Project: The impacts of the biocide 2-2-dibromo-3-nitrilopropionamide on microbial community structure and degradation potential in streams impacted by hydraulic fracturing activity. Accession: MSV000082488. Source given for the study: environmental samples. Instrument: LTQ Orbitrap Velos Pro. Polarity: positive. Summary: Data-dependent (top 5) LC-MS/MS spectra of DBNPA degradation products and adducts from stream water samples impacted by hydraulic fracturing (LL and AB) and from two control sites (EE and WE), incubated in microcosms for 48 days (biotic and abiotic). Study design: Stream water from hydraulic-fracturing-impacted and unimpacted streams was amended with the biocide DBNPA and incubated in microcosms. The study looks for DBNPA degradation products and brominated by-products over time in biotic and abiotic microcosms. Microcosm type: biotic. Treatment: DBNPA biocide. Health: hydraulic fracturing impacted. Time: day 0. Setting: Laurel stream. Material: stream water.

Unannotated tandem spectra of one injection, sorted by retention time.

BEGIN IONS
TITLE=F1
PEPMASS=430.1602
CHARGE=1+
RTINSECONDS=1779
120.024 93
177.910 18
208.954 41
210.949 26
318.923 104
319.927 32
320.919 185
332.892 19
339.204 19
342.019 54
342.783 19
367.197 60
368.076 138
384.767 32
385.103 999
385.207 492
411.295 20
411.333 50
END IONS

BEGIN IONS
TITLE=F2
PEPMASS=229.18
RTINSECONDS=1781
54.010 37
58.984 35
79.905 35
83.092 44
87.099 39
88.077 34
100.112 52
120.024 248
128.865 54
136.006 51
142.128 43
158.917 45
209.165 239
211.172 999
END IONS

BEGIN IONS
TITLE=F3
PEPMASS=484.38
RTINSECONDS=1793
209.165 284
210.149 183
226.191 48
227.176 133
228.159 37
241.191 75
258.218 528
336.228 111
337.212 249
343.307 958
350.244 41
368.254 346
423.004 39
435.333 361
453.344 737
466.313 276
466.375 999
467.359 46
END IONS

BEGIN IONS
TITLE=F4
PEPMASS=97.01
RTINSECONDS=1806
56.077 65
58.063 54
78.997 999
82.897 73
87.918 73
87.982 66
90.065 69
91.026 70
94.978 63
97.007 118
END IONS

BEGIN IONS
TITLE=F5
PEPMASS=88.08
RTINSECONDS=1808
56.075 22
56.910 26
59.056 21
61.909 21
63.071 24
69.085 24
70.065 999
71.049 157
75.079 21
76.054 21
78.054 29
END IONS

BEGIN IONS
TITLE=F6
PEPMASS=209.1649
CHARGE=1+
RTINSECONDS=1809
82.065 37
83.085 58
84.081 39
96.081 58
98.096 28
100.112 979
110.060 123
122.060 25
126.091 15
127.087 667
139.087 999
166.159 20
192.138 93
209.165 420
END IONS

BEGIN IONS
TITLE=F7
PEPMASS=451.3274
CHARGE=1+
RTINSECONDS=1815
207.149 202
208.133 15
209.165 51
210.149 19
224.176 17
226.144 15
323.281 109
324.265 171
334.213 24
336.228 69
337.212 14
341.291 19
354.239 14
415.307 17
422.302 22
433.317 999
434.302 13
451.328 183
END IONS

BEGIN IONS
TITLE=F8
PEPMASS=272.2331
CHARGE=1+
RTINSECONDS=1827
71.889 43
77.878 51
122.962 57
125.872 44
128.850 54
133.981 45
145.133 54
155.956 49
209.165 159
216.047 48
218.799 48
226.928 90
227.175 75
229.753 57
244.203 89
254.186 135
255.170 999
259.193 44
END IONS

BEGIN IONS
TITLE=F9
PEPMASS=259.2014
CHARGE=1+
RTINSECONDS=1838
100.112 189
114.091 25
114.128 10
117.139 38
120.024 30
179.953 18
209.165 999
210.149 156
214.144 17
214.835 15
215.866 11
223.144 16
225.160 13
227.175 531
241.155 90
242.139 104
242.175 54
END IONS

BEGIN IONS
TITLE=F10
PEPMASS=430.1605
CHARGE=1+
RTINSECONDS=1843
120.024 121
208.953 60
210.950 22
318.922 153
319.925 52
320.919 187
341.019 25
342.018 73
343.308 33
367.196 58
368.077 157
384.766 24
385.103 999
385.207 367
411.277 18
411.334 38
411.692 17
413.075 45
END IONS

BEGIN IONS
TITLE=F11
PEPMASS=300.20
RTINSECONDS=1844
120.024 23
123.117 26
143.094 64
159.065 17
165.107 12
184.133 21
193.139 698
202.107 49
206.146 36
209.165 11
216.123 72
230.139 109
234.178 112
241.191 12
250.154 999
255.171 15
272.167 174
283.202 35
END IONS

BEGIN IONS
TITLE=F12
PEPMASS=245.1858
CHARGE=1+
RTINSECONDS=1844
100.112 152
117.139 55
120.024 31
147.043 20
199.962 48
209.165 999
210.149 79
210.168 29
227.176 555
228.123 16
228.159 37
228.180 26
END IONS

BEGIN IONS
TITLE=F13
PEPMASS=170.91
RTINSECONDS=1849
57.913 107
59.972 127
70.949 108
80.075 124
87.018 137
120.023 999
137.104 131
144.027 165
153.091 171
164.030 133
END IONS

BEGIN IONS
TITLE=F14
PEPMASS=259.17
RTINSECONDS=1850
96.081 14
100.112 203
114.091 35
117.139 42
120.024 18
205.133 12
209.165 999
210.149 151
214.144 20
223.144 18
224.129 11
225.160 11
227.175 574
241.155 113
242.139 134
242.175 49
END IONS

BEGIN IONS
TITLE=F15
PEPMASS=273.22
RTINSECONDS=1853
100.112 146
117.139 30
120.024 24
209.165 999
210.149 79
227.175 590
228.123 17
241.155 43
255.134 24
255.170 233
256.154 27
256.174 26
256.191 28
END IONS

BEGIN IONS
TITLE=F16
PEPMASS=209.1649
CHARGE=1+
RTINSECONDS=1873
82.065 41
83.085 60
84.081 46
96.081 62
98.096 38
100.112 998
110.060 125
120.024 11
122.060 29
126.091 18
127.087 644
139.087 999
166.159 21
192.138 93
209.165 99
END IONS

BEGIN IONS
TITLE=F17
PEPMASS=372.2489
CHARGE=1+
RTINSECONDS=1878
175.096 29
209.165 18
210.149 11
227.175 52
228.159 13
241.155 11
244.202 29
245.186 56
263.149 25
327.201 93
336.228 63
336.265 10
337.212 486
338.216 17
354.239 999
354.269 13
354.281 16
355.223 760
END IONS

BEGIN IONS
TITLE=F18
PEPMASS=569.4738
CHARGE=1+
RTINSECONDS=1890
209.165 196
210.149 47
226.191 67
227.175 38
325.296 24
326.281 36
335.244 15
336.228 163
343.307 999
417.322 43
435.333 442
452.360 13
453.344 853
551.464 490
552.448 66
569.475 62
END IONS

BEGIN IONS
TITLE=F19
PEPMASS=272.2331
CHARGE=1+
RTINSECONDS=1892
61.973 45
89.076 40
104.073 52
111.988 36
114.128 50
115.952 36
120.024 194
209.165 115
216.937 45
226.927 117
227.176 90
230.083 39
240.123 710
242.294 43
244.165 36
254.139 56
255.170 999
268.065 44
END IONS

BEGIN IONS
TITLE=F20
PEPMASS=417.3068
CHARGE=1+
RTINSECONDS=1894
107.913 29
120.024 181
170.008 29
180.109 27
194.141 26
197.848 22
212.025 25
237.041 30
258.053 23
298.152 28
299.675 23
318.896 825
320.010 24
336.907 736
371.228 136
372.231 999
398.863 82
400.399 34
END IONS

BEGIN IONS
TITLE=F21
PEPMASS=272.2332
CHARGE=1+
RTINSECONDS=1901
96.951 34
100.112 36
114.127 31
120.024 148
134.161 42
209.165 324
210.148 58
227.175 197
228.123 31
229.097 38
241.127 47
241.155 203
255.133 63
255.170 999
255.911 44
256.116 37
256.155 307
256.174 118
END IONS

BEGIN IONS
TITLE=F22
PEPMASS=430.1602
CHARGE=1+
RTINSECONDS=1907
120.023 48
141.159 14
208.954 30
210.951 17
279.158 15
309.069 16
318.922 62
319.925 31
320.919 136
342.018 66
367.195 30
368.077 139
385.103 999
385.206 185
385.250 16
411.340 19
412.284 18
413.077 65
END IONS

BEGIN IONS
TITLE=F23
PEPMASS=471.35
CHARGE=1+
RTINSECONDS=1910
209.165 193
210.149 148
226.191 56
227.175 68
228.160 31
244.202 50
245.186 92
336.228 135
337.212 213
343.307 226
354.239 34
355.223 41
417.323 30
435.333 357
452.334 78
452.357 79
453.344 999
454.347 90
END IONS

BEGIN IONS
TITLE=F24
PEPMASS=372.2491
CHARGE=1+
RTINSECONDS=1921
120.024 44
136.949 13
167.822 10
209.165 23
227.176 21
228.178 35
241.157 12
245.186 28
246.189 40
265.833 12
336.263 25
337.212 170
338.216 382
348.095 12
354.239 29
354.275 33
355.241 999
356.226 921
END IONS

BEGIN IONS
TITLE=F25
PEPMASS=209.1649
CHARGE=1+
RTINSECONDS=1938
82.065 40
83.085 54
84.081 44
96.081 58
98.096 31
100.112 959
110.060 116
120.024 12
122.060 26
126.091 11
127.087 594
139.087 999
166.159 18
192.138 89
209.165 70
END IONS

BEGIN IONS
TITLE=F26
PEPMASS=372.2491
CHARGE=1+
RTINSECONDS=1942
175.097 10
210.149 26
227.175 61
228.159 27
244.202 18
245.186 78
327.201 36
336.228 94
337.212 759
354.239 999
355.223 847
355.249 12
END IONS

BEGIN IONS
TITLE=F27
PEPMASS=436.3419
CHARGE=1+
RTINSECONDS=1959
120.024 33
166.159 32
182.154 25
209.165 259
210.149 239
210.168 96
211.152 59
226.191 478
227.195 192
228.160 51
308.270 29
309.254 20
326.280 30
335.244 32
336.228 999
337.232 696
417.322 325
418.326 297
END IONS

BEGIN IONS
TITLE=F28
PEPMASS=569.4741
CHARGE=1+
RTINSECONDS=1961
209.166 203
210.150 44
226.193 70
227.177 30
325.298 22
326.282 36
335.246 14
336.230 136
343.308 999
417.325 34
435.335 431
452.364 14
453.346 818
551.467 536
552.451 71
569.477 34
END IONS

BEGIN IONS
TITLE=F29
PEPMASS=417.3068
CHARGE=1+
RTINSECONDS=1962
120.024 103
192.139 75
202.108 52
203.111 65
209.165 308
210.149 78
216.123 84
217.126 78
226.191 40
309.254 234
317.234 57
318.896 999
335.244 613
336.907 750
371.228 93
372.231 590
398.862 80
399.312 64
END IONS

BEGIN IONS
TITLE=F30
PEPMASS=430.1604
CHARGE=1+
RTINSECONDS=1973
120.023 55
208.952 46
253.182 16
318.922 70
319.927 22
320.919 134
342.017 51
360.027 16
367.198 17
368.076 134
368.236 16
385.103 999
385.206 102
386.323 18
411.333 19
412.069 18
412.280 19
413.077 220
END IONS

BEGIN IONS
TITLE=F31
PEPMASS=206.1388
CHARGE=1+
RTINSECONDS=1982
53.987 18
73.976 17
90.913 18
94.015 16
103.119 16
105.108 17
120.024 109
125.120 16
139.845 17
159.063 17
159.941 19
165.859 16
170.013 21
172.157 999
175.977 18
178.123 81
182.911 18
190.077 18
END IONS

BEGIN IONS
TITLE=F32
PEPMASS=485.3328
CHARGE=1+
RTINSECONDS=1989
209.165 195
210.149 423
211.152 147
223.180 245
240.207 177
241.191 170
336.228 153
337.212 407
338.216 213
350.244 151
357.322 725
358.326 200
449.349 520
450.316 426
450.352 199
467.359 999
468.327 410
468.363 412
END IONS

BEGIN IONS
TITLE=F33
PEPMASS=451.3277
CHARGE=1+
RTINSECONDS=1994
120.024 74
207.149 624
208.133 85
208.153 151
209.165 338
210.149 269
323.281 217
324.265 276
325.268 148
336.228 285
337.212 496
338.215 396
354.239 464
355.242 579
433.317 861
434.321 999
435.333 275
451.328 279
END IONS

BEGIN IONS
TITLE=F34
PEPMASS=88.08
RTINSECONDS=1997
56.938 24
57.018 21
66.022 16
70.065 999
71.049 200
END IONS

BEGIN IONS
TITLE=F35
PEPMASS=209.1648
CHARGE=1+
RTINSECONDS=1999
82.065 39
83.085 59
84.081 46
96.081 57
98.096 35
100.112 995
110.060 119
120.024 15
122.060 25
126.091 13
127.087 625
139.087 999
164.144 11
166.159 20
192.138 95
209.165 62
END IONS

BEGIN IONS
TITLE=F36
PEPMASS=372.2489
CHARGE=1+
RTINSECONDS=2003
175.097 12
227.175 49
228.159 15
244.202 20
245.186 58
327.201 44
336.228 65
337.212 539
354.239 999
355.223 824
END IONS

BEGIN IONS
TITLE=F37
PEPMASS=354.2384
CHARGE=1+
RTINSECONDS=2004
209.165 46
210.149 150
226.191 17
227.175 61
228.159 44
336.228 452
337.212 999
END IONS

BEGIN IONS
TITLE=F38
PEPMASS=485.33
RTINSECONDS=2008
209.165 166
210.149 490
223.181 180
227.176 115
240.207 138
241.191 155
336.228 305
337.212 622
350.244 137
354.239 399
355.223 99
357.323 608
449.312 819
449.349 404
450.297 100
467.323 999
467.359 927
468.328 106
END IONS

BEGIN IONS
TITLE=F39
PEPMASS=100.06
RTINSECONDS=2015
56.985 54
72.068 999
83.086 73
83.877 53
87.029 54
END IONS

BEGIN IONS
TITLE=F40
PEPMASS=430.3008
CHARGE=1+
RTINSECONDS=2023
120.024 76
147.077 18
204.191 17
210.951 21
245.023 17
281.772 16
295.711 20
297.191 18
318.922 117
320.919 247
332.196 27
338.332 18
385.242 84
386.247 716
392.667 17
395.066 146
413.077 999
413.284 71
END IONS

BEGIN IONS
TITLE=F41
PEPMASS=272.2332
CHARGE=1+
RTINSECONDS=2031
120.024 350
123.080 66
141.832 66
156.018 84
157.935 58
166.105 61
195.767 54
202.765 61
209.165 334
224.200 61
227.176 199
227.817 57
229.096 122
241.155 208
255.170 999
255.800 61
256.154 754
256.168 106
END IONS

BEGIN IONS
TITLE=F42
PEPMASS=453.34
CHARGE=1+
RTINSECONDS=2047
182.154 17
209.165 759
210.149 127
210.168 51
226.191 307
227.175 102
227.195 25
228.159 77
325.296 17
326.280 31
335.244 29
336.228 522
337.231 54
343.307 107
355.242 14
417.322 49
434.349 356
435.333 999
END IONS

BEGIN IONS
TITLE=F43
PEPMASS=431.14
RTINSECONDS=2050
133.086 15
147.102 32
177.112 18
208.953 33
210.950 18
221.138 11
265.165 13
297.191 27
318.922 91
320.919 192
341.217 19
385.243 999
386.247 222
395.066 40
412.280 68
413.077 332
413.285 17
END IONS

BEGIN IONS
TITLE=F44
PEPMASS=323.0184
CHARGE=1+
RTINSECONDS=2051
196.133 43
223.039 16
251.034 145
295.024 220
296.026 10
304.024 999
305.028 252
306.076 27
323.019 161
END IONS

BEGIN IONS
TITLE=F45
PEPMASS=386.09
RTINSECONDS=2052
245.186 27
259.217 15
337.212 52
341.217 37
350.066 147
355.223 51
368.077 999
368.254 261
369.080 19
END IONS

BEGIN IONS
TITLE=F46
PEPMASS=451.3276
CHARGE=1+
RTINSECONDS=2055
207.149 81
209.165 999
210.149 173
226.191 410
227.175 169
228.159 107
323.281 31
324.265 76
336.228 668
337.212 150
338.216 43
343.307 168
354.239 338
355.242 203
433.317 371
434.349 679
435.333 155
451.327 47
END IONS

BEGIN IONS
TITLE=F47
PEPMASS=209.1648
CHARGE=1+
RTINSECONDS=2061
82.065 33
83.086 48
84.081 34
96.081 55
98.096 27
100.112 891
110.060 109
120.024 13
122.060 23
126.091 17
127.087 679
139.087 999
166.159 19
192.138 104
209.165 60
END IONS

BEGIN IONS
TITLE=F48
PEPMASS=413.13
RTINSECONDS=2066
170.154 43
187.181 27
209.165 143
210.149 71
227.175 69
228.159 63
297.217 129
325.296 20
343.307 56
350.065 21
368.077 999
377.113 72
394.325 17
395.066 111
395.124 535
395.338 265
END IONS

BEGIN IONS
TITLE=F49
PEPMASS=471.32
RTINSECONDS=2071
209.165 194
210.149 195
226.191 58
227.176 76
228.159 44
244.202 32
245.186 107
336.228 135
337.212 362
343.307 189
344.254 28
354.239 96
355.223 126
417.323 32
435.333 330
453.308 74
453.344 999
454.291 61
END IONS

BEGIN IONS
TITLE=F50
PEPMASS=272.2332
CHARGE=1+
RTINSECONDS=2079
65.981 49
82.040 62
108.044 79
120.024 394
130.038 52
198.918 53
226.928 126
227.174 96
227.817 52
240.123 362
242.981 58
250.988 52
255.170 999
256.022 86
END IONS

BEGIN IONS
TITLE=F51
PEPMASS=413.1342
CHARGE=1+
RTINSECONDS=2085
120.024 33
170.154 53
187.181 30
209.165 148
210.149 88
227.176 90
228.160 81
297.217 139
343.307 70
368.077 121
369.080 999
369.211 49
378.117 49
395.066 118
395.338 308
396.069 79
396.127 358
396.341 58
END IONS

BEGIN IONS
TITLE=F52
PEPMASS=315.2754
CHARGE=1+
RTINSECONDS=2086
85.940 33
87.043 32
95.914 35
106.844 32
120.024 216
161.155 34
193.997 32
213.825 32
218.982 33
227.175 153
252.830 63
269.878 36
270.837 68
282.900 35
286.292 34
297.237 46
298.221 999
306.698 48
END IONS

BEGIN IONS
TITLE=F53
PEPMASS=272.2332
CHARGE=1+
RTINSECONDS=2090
75.071 52
75.963 51
95.047 49
108.891 51
119.088 50
120.024 428
136.005 53
147.973 51
168.955 55
169.158 51
192.992 84
209.165 240
227.176 127
229.094 78
241.155 84
255.170 556
256.120 62
256.154 999
END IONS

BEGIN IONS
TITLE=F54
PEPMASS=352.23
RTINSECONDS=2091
120.024 69
149.081 16
157.086 22
159.102 55
215.128 60
233.138 51
251.149 56
269.841 32
270.848 58
282.160 61
305.027 19
306.029 95
307.175 477
307.202 105
323.038 152
324.040 999
325.042 30
342.053 20
END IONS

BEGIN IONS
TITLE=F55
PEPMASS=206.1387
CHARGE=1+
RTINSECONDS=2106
56.014 14
57.967 16
58.062 15
78.895 16
96.006 17
110.987 13
120.024 102
134.125 19
142.019 41
145.061 15
172.157 999
175.977 26
178.122 41
179.049 17
188.905 19
END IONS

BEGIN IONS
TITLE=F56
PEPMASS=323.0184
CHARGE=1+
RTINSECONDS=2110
175.002 13
223.039 28
251.034 265
295.024 336
304.024 999
305.027 234
306.076 10
323.019 326
END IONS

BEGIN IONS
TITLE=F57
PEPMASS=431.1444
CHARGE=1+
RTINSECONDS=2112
120.024 23
147.102 20
177.112 14
208.953 55
210.950 24
297.191 11
318.922 141
320.919 304
341.217 15
385.243 597
386.087 999
386.247 160
395.066 38
412.279 13
413.077 273
END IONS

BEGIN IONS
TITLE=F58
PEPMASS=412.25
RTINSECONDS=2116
120.024 32
168.138 31
168.175 23
209.165 159
227.176 57
289.165 41
295.202 154
341.092 33
343.307 148
349.186 999
367.092 67
367.196 384
393.322 135
393.847 24
394.056 43
394.324 54
395.066 357
395.126 38
END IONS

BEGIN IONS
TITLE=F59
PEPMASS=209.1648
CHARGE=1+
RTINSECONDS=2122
82.065 30
83.085 49
84.081 37
96.081 45
98.096 26
100.112 832
110.060 113
120.024 21
122.060 25
126.091 14
127.087 635
139.087 999
166.159 20
191.154 13
192.138 87
209.165 47
END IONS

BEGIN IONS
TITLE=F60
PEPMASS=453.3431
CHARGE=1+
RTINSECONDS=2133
209.165 406
210.149 91
210.168 86
211.152 19
226.191 123
227.176 12
227.195 25
228.159 23
326.280 29
335.244 21
336.228 225
337.232 82
343.307 23
417.322 59
418.326 26
435.333 999
436.277 16
436.336 681
END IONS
